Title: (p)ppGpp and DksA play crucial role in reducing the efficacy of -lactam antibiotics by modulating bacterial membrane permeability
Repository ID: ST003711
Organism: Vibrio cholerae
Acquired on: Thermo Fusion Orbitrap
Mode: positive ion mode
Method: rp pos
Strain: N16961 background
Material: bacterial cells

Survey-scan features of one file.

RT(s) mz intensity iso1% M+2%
626 650.4758 6.0e4 35 -
628 686.4730 5.0e5 - -
628 472.3633 2.9e5 - -
628 676.4917 1.2e5 37 -
628 293.1748 1.2e5 - -
628 328.3574 1.2e5 - -
628 315.1567 1.2e5 - -
628 356.3525 1.1e5 - -
630 384.3473 2.1e6 24 3
630 314.3418 1.2e6 21 -
630 205.1587 7.2e5 14 -
630 338.3418 6.5e5 21 2
630 406.3292 4.9e5 26 -
630 466.5346 1.8e5 36 7
630 123.0805 1.5e5 - -
630 545.4161 5.8e4 - -
630 429.4050 5.1e4 30 -
632 452.2773 7.2e6 23 3
632 270.3155 5.2e5 20 -
632 474.2590 2.7e5 21 -
632 298.3468 1.2e5 29 -
632 245.6157 6.0e4 27 -
632 284.3311 5.6e4 - -
634 311.2580 2.4e5 20 -
634 483.2718 1.1e5 25 -
634 465.2610 7.4e4 - -
634 335.1652 6.8e4 18 -
635 486.3788 3.7e5 26 -
635 416.3735 1.0e5 - -
635 355.2149 7.6e4 - -
635 505.2535 5.6e4 - -
637 372.3473 2.8e6 24 2
637 710.4729 1.8e5 43 -
637 309.2036 1.8e5 16 -
637 543.4004 1.7e5 - -
637 287.2217 6.0e4 - -
639 688.4913 6.5e6 41 -
639 284.2948 1.9e5 21 -
641 293.2087 1.1e5 - -
641 359.7089 5.4e4 - -
641 355.7340 5.2e4 41 -
642 664.4915 1.8e7 39 9
642 351.7228 3.2e5 41 -
642 687.4765 2.1e5 - -
642 259.2057 1.3e5 - -
642 272.2584 1.1e5 - -
642 423.2412 7.5e4 - -
642 683.4649 6.5e4 80 -
644 363.7228 1.1e5 42 -
644 228.2322 1.1e5 - -
644 359.7471 9.8e4 44 -
646 364.2612 4.2e5 18 -
646 399.3582 2.7e5 - -
648 299.2581 1.3e5 18 -
648 321.2399 6.9e4 18 -
648 371.2582 6.6e4 - -
648 303.2319 6.4e4 - -
648 313.2737 6.2e4 23 -
650 662.4759 2.2e6 38 -
650 283.2632 1.3e5 21 -
650 702.5070 9.4e4 46 -
650 350.7150 5.3e4 34 -
651 456.4411 7.2e5 29 5
651 693.5262 5.1e5 23 4
651 684.4569 6.9e4 42 -
653 730.5378 7.9e5 45 -
653 522.5973 9.2e4 39 -
653 507.3292 8.0e4 - -
653 463.3029 7.8e4 - -
653 639.4081 6.3e4 - -
653 458.3475 5.5e4 - -
653 419.2768 5.4e4 - -
655 325.2350 9.9e5 - -
655 454.2929 8.6e5 23 -
655 303.2530 2.1e5 - -
655 349.1808 1.1e5 17 -
655 590.4263 9.7e4 30 -
655 634.4526 9.1e4 35 -
655 285.2424 8.6e4 - -
655 546.4000 8.3e4 38 -
655 261.2213 8.0e4 16 -
655 678.4789 7.6e4 - -
655 595.3819 7.3e4 - -
655 502.3738 7.3e4 - -
655 551.3554 6.5e4 - -
655 765.5467 5.8e4 - -
657 743.4832 4.0e5 43 10
657 738.5276 3.8e5 41 9
657 721.5011 3.6e5 53 15
657 537.3948 2.0e5 32 6
657 718.5292 1.3e5 - -
657 371.1628 5.0e4 - -
658 549.4878 1.0e6 37 6
658 532.4395 2.7e5 32 5
658 515.4129 1.9e5 29 7
658 310.3105 1.4e5 22 -
658 732.5445 8.5e4 24 17
658 379.3544 7.9e4 25 -
660 256.2635 4.8e5 18 -
660 512.4158 2.1e5 29 -
